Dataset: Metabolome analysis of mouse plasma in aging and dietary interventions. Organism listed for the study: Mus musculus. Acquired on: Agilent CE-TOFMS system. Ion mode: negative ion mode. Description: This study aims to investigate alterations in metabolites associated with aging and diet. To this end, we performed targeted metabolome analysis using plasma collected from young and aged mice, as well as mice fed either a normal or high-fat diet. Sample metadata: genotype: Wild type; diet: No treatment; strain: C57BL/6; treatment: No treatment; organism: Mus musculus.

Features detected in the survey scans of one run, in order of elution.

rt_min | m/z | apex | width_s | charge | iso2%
0.49 | 121.382 | 2.0e3 | 6 | - | -
0.49 | 194.989 | 1.7e3 | 13 | - | -
0.49 | 94.992 | 1.4e3 | 21 | - | -
0.50 | 119.689 | 1.2e4 | 5 | - | -
0.50 | 121.253 | 2.3e3 | 6 | - | -
0.51 | 134.044 | 2.2e3 | 27 | - | -
0.51 | 194.984 | 2.1e3 | 32 | - | -
0.51 | 121.420 | 2.0e3 | 7 | - | -
0.51 | 61.605 | 1.7e3 | 4 | - | -
0.52 | 120.281 | 5.6e3 | 5 | - | -
0.52 | 58.892 | 4.4e3 | 7 | - | -
0.52 | 77.022 | 1.8e3 | 6 | - | -
0.52 | 62.067 | 1.5e3 | 4 | - | -
0.53 | 60.184 | 6.7e3 | 11 | - | -
0.54 | 60.121 | 8.9e3 | 8 | - | -
0.54 | 120.332 | 5.5e3 | 5 | - | -
0.54 | 118.927 | 1.8e3 | 5 | - | -
0.54 | 75.983 | 1.6e3 | 4 | - | -
0.56 | 120.575 | 3.8e3 | 5 | - | -
0.56 | 61.190 | 2.4e3 | 7 | - | -
0.56 | 118.705 | 1.8e3 | 5 | - | -
0.56 | 96.974 | 1.6e3 | 19 | - | -
0.56 | 61.866 | 1.6e3 | 9 | - | -
0.57 | 120.179 | 7.9e3 | 4 | - | -
0.57 | 60.614 | 3.5e3 | 5 | - | -
0.57 | 682.022 | 1.6e3 | 35 | - | -
0.58 | 118.768 | 1.9e3 | 5 | - | -
0.59 | 120.377 | 5.0e3 | 4 | - | -
0.59 | 92.465 | 1.9e3 | 8 | - | -
0.59 | 118.965 | 1.8e3 | 5 | - | -
0.61 | 60.094 | 1.0e4 | 13 | - | -
0.61 | 60.854 | 2.7e3 | 7 | - | -
0.63 | 61.218 | 2.2e3 | 6 | - | -
0.64 | 59.743 | 1.1e4 | 6 | - | -
0.64 | 91.034 | 2.1e3 | 7 | - | -
0.64 | 61.687 | 1.6e3 | 4 | - | -
0.66 | 59.896 | 8.4e3 | 4 | - | -
0.67 | 92.147 | 8.8e3 | 10 | - | -
0.67 | 118.332 | 2.1e3 | 6 | - | -
0.68 | 61.646 | 1.7e3 | 5 | - | -
0.69 | 120.665 | 3.4e3 | 6 | - | -
0.69 | 120.985 | 2.6e3 | 7 | - | -
0.69 | 118.300 | 2.0e3 | 3 | - | -
0.70 | 120.174 | 8.3e3 | 10 | - | -
0.70 | 60.248 | 5.9e3 | 7 | - | -
0.70 | 60.763 | 3.1e3 | 5 | - | -
0.70 | 60.791 | 2.9e3 | 9 | - | -
0.70 | 61.395 | 1.9e3 | 5 | - | -
0.70 | 61.569 | 1.6e3 | 7 | - | -
0.71 | 120.843 | 3.0e3 | 3 | - | -
0.71 | 118.439 | 2.0e3 | 5 | - | -
0.72 | 120.780 | 3.0e3 | 9 | - | -
0.72 | 137.048 | 2.3e3 | 5 | - | -
0.73 | 92.214 | 4.3e3 | 10 | - | -
0.73 | 120.722 | 3.4e3 | 6 | - | -
0.73 | 122.035 | 2.7e3 | 7 | - | -
0.73 | 61.213 | 2.4e3 | 7 | - | -
0.76 | 121.541 | 1.9e3 | 7 | - | -
0.78 | 60.578 | 3.7e3 | 5 | - | -
0.79 | 59.979 | 1.3e4 | 5 | - | -
0.79 | 58.785 | 4.4e3 | 5 | - | -
0.79 | 60.637 | 3.3e3 | 9 | - | -
0.79 | 61.190 | 2.4e3 | 6 | - | -
0.80 | 144.996 | 1.8e3 | 57 | - | -
0.81 | 92.163 | 4.8e3 | 3 | - | -
0.81 | 58.972 | 4.4e3 | 5 | - | -
0.82 | 60.093 | 1.1e4 | 22 | - | -
0.82 | 61.427 | 1.9e3 | 7 | - | -
0.83 | 60.936 | 2.6e3 | 5 | - | -
0.83 | 121.356 | 2.1e3 | 6 | - | -
0.86 | 92.133 | 9.1e3 | 15 | - | -
0.87 | 62.104 | 1.5e3 | 5 | - | -
0.88 | 92.521 | 1.9e3 | 5 | - | -
0.89 | 120.818 | 3.1e3 | 4 | - | -
0.89 | 120.959 | 2.7e3 | 7 | - | -
0.92 | 121.811 | 1.6e3 | 6 | - | -
0.93 | 58.642 | 3.9e3 | 5 | - | -
0.94 | 61.642 | 1.7e3 | 5 | - | -
0.96 | 60.664 | 3.5e3 | 8 | - | -
0.96 | 61.687 | 1.6e3 | 4 | - | -
0.96 | 61.861 | 1.4e3 | 4 | - | -
0.98 | 59.923 | 8.0e3 | 4 | - | -
0.99 | 58.732 | 4.4e3 | 9 | - | -
1.00 | 60.184 | 6.8e3 | 25 | - | -
1.00 | 60.207 | 6.1e3 | 5 | - | -
1.00 | 60.234 | 6.0e3 | 4 | - | -
1.00 | 120.914 | 2.7e3 | 5 | - | -
1.00 | 121.278 | 2.2e3 | 5 | - | -
1.00 | 118.167 | 2.2e3 | 5 | - | -
1.01 | 120.204 | 7.8e3 | 14 | - | -
1.01 | 77.996 | 3.5e3 | 19 | - | -
1.01 | 120.843 | 2.9e3 | 9 | - | -
1.01 | 60.886 | 2.7e3 | 6 | - | -
1.01 | 61.482 | 1.8e3 | 10 | - | -
1.02 | 60.266 | 5.7e3 | 9 | - | -
1.02 | 92.554 | 1.6e3 | 5 | - | -
1.02 | 62.057 | 1.6e3 | 5 | - | -
1.05 | 92.147 | 9.7e3 | 8 | - | -
1.05 | 120.946 | 2.6e3 | 5 | - | -
1.05 | 61.436 | 1.9e3 | 5 | - | -
